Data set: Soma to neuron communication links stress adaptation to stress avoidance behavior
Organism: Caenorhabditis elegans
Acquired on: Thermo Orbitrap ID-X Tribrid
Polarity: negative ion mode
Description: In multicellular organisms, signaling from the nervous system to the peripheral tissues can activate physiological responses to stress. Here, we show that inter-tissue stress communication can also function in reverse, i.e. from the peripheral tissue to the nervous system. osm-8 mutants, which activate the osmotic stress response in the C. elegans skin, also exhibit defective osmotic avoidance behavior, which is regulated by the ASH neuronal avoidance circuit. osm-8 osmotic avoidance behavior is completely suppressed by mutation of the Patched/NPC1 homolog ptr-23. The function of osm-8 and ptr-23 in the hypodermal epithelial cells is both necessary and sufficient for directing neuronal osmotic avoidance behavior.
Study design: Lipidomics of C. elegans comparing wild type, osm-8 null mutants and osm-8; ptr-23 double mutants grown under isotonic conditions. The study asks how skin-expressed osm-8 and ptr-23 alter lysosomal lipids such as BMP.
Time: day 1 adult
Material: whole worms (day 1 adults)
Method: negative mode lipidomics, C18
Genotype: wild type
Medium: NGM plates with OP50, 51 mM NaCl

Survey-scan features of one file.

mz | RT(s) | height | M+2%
411.2022 | 458 | 5.3e4 | -
267.1601 | 458 | 5.3e4 | -
446.2475 | 458 | 5.1e4 | -
520.2843 | 458 | 5.0e4 | -
478.2374 | 458 | 4.9e4 | -
565.2865 | 458 | 4.8e4 | -
353.3423 | 458 | 4.6e4 | -
786.5284 | 459 | 3.1e5 | -
499.2910 | 459 | 5.8e4 | -
409.2957 | 459 | 5.5e4 | -
477.3068 | 459 | 5.3e4 | -
587.3072 | 459 | 5.3e4 | -
411.2748 | 459 | 4.9e4 | -
788.5352 | 459 | 4.9e4 | -
383.3165 | 459 | 4.5e4 | -
968.5625 | 461 | 2.9e5 | 17
872.5438 | 461 | 1.1e5 | -
515.4678 | 461 | 9.7e4 | -
756.5178 | 461 | 8.3e4 | -
471.3326 | 461 | 4.7e4 | -
763.4550 | 462 | 1.9e5 | -
889.5343 | 462 | 6.6e4 | -
519.3174 | 462 | 5.8e4 | -
551.3074 | 462 | 5.4e4 | -
746.4761 | 462 | 5.0e4 | -
371.1344 | 462 | 4.7e4 | -
764.4864 | 464 | 1.1e5 | -
531.2445 | 464 | 6.1e4 | -
427.3427 | 464 | 4.5e4 | -
780.5179 | 465 | 1.7e5 | -
363.2021 | 465 | 1.3e5 | -
736.4927 | 465 | 1.2e5 | -
758.5337 | 465 | 1.1e5 | -
605.3179 | 465 | 5.6e4 | -
507.2809 | 465 | 5.2e4 | -
711.4475 | 467 | 1.8e5 | -
866.4943 | 467 | 9.7e4 | -
748.5127 | 467 | 5.2e4 | -
790.5022 | 468 | 1.8e5 | -
912.5750 | 468 | 1.4e5 | -
735.4793 | 468 | 6.2e4 | -
793.5016 | 470 | 2.4e5 | -
301.0929 | 470 | 4.9e4 | -
1026.5650 | 471 | 4.8e4 | -
513.3066 | 471 | 4.7e4 | -
469.2440 | 471 | 4.4e4 | -
455.3740 | 473 | 1.5e5 | -
557.2965 | 473 | 4.8e4 | -
697.4644 | 473 | 4.7e4 | -
850.5597 | 474 | 3.3e5 | -
719.4653 | 474 | 1.9e5 | -
865.5347 | 474 | 9.1e4 | -
838.5155 | 474 | 6.6e4 | -
257.2396 | 474 | 6.2e4 | -
397.2593 | 474 | 6.1e4 | -
543.3174 | 474 | 4.5e4 | -
327.1083 | 474 | 4.5e4 | -
944.5620 | 476 | 3.2e5 | 21
762.5073 | 476 | 1.6e5 | -
737.4634 | 476 | 1.5e5 | -
503.2859 | 476 | 1.3e5 | -
746.4768 | 476 | 8.1e4 | -
401.2906 | 476 | 5.5e4 | -
812.5228 | 477 | 2.8e5 | -
869.5169 | 477 | 1.4e5 | -
321.1918 | 477 | 5.4e4 | -
537.4886 | 477 | 5.3e4 | -
325.3112 | 477 | 4.9e4 | -
331.2126 | 477 | 4.7e4 | -
281.1758 | 477 | 4.7e4 | -
469.3168 | 477 | 4.5e4 | -
373.2594 | 477 | 4.4e4 | -
369.2280 | 479 | 7.3e4 | -
416.2005 | 479 | 4.8e4 | -
551.3072 | 479 | 4.6e4 | -
471.3326 | 479 | 4.5e4 | -
451.3426 | 479 | 4.4e4 | -
361.2228 | 481 | 1.3e5 | -
416.2369 | 481 | 5.3e4 | -
281.1031 | 481 | 5.1e4 | -
497.3483 | 481 | 4.9e4 | -
527.2859 | 481 | 4.5e4 | -
497.3845 | 481 | 4.5e4 | -
848.5439 | 482 | 1.8e5 | -
507.4780 | 482 | 1.3e5 | -
483.3688 | 482 | 5.6e4 | -
557.3330 | 482 | 5.5e4 | -
774.5283 | 484 | 2.5e5 | -
403.2334 | 484 | 1.6e5 | -
696.4605 | 484 | 1.1e5 | -
577.3230 | 484 | 5.8e4 | -
573.3280 | 484 | 5.1e4 | -
270.2155 | 484 | 5.1e4 | -
297.1707 | 485 | 7.8e4 | -
545.2601 | 485 | 7.3e4 | -
756.5179 | 485 | 6.3e4 | -
439.3790 | 487 | 2.5e5 | -
810.5280 | 487 | 1.2e5 | -
874.5588 | 487 | 1.2e5 | -
295.2278 | 487 | 8.6e4 | -
499.3275 | 487 | 5.9e4 | -
533.3329 | 487 | 4.9e4 | -
541.3380 | 487 | 4.7e4 | -
309.2798 | 487 | 4.5e4 | -
906.5469 | 488 | 2.6e5 | -
734.4761 | 490 | 3.2e5 | -
784.4916 | 490 | 3.0e5 | -
397.3684 | 490 | 2.0e5 | -
393.2984 | 490 | 1.7e5 | -
763.5598 | 490 | 6.9e4 | -
782.5331 | 490 | 6.9e4 | -
563.2708 | 490 | 4.5e4 | -
253.1808 | 490 | 4.5e4 | -
453.3583 | 490 | 4.4e4 | -
684.4605 | 491 | 1.8e5 | -
744.5182 | 493 | 5.4e4 | -
389.1450 | 494 | 4.8e4 | -
780.5176 | 494 | 4.7e4 | -
290.1326 | 496 | 5.6e4 | -
577.2865 | 496 | 5.0e4 | -
395.1920 | 496 | 4.9e4 | -
821.5891 | 497 | 2.1e5 | -
920.5626 | 497 | 1.6e5 | -
895.5315 | 497 | 8.4e4 | -
314.0099 | 497 | 6.4e4 | -
841.5345 | 497 | 4.6e4 | -
758.4972 | 499 | 9.6e4 | -
882.5466 | 499 | 8.7e4 | -
759.5985 | 500 | 2.1e5 | -
672.4607 | 500 | 7.6e4 | -
337.2362 | 500 | 5.3e4 | -
575.2707 | 500 | 4.5e4 | -
778.5019 | 502 | 1.7e5 | -
876.5751 | 505 | 1.6e5 | -
891.5500 | 505 | 7.6e4 | -
489.3071 | 505 | 5.0e4 | -
476.2580 | 505 | 4.6e4 | -
605.3177 | 505 | 4.5e4 | -
970.5779 | 506 | 2.8e5 | -
577.2330 | 506 | 2.5e5 | -
477.2339 | 506 | 2.0e5 | -
637.2542 | 506 | 1.7e5 | -
547.2760 | 506 | 1.0e5 | -
473.2747 | 506 | 9.8e4 | -
469.3168 | 506 | 5.7e4 | -
792.5178 | 506 | 5.7e4 | -
469.2440 | 506 | 4.6e4 | -
460.2632 | 506 | 4.4e4 | -
405.2491 | 506 | 4.4e4 | -
684.4605 | 508 | 3.4e5 | -
874.5595 | 508 | 1.2e5 | -
888.5175 | 508 | 6.7e4 | -
483.3325 | 508 | 5.2e4 | -
513.3067 | 508 | 4.7e4 | -
762.5285 | 509 | 2.8e5 | -
313.0784 | 509 | 2.5e5 | -
738.5077 | 509 | 5.1e4 | -
295.1551 | 509 | 4.9e4 | -
311.2590 | 511 | 8.8e4 | -
297.0471 | 511 | 7.8e4 | -
888.6322 | 511 | 6.2e4 | -
257.2396 | 511 | 5.2e4 | -
469.3898 | 511 | 4.4e4 | -
758.5336 | 512 | 2.0e5 | -
883.5315 | 514 | 1.1e5 | -
795.5176 | 514 | 6.6e4 | -
786.5074 | 515 | 1.3e5 | -
770.4972 | 515 | 1.2e5 | -
367.3579 | 515 | 9.3e4 | -
842.4943 | 515 | 6.5e4 | -
758.4978 | 515 | 5.8e4 | -
301.0929 | 515 | 4.8e4 | -
309.2799 | 515 | 4.4e4 | -
672.4604 | 517 | 1.1e5 | -
648.4453 | 517 | 1.1e5 | -
882.5470 | 517 | 7.2e4 | -
258.1427 | 517 | 5.0e4 | -
575.2707 | 517 | 4.9e4 | -
796.5128 | 519 | 1.8e5 | -
839.4404 | 519 | 1.6e5 | -
281.1031 | 520 | 5.0e4 | -
726.5071 | 520 | 4.8e4 | -
716.4867 | 520 | 4.8e4 | -
521.2601 | 522 | 6.0e4 | -
921.5653 | 523 | 8.5e4 | -
605.3179 | 523 | 4.7e4 | -
415.3062 | 523 | 4.5e4 | -
353.2694 | 525 | 8.4e4 | -
499.3274 | 525 | 5.9e4 | -
587.3071 | 525 | 5.3e4 | -
367.1759 | 525 | 4.5e4 | -
946.5774 | 526 | 1.1e5 | -
575.3436 | 526 | 6.5e4 | -
270.2519 | 526 | 5.8e4 | -
321.1918 | 526 | 4.7e4 | -
453.3583 | 526 | 4.7e4 | -
577.2327 | 528 | 2.7e5 | -
637.2538 | 528 | 2.3e5 | -
719.4866 | 528 | 1.4e5 | -
859.5327 | 528 | 1.0e5 | -
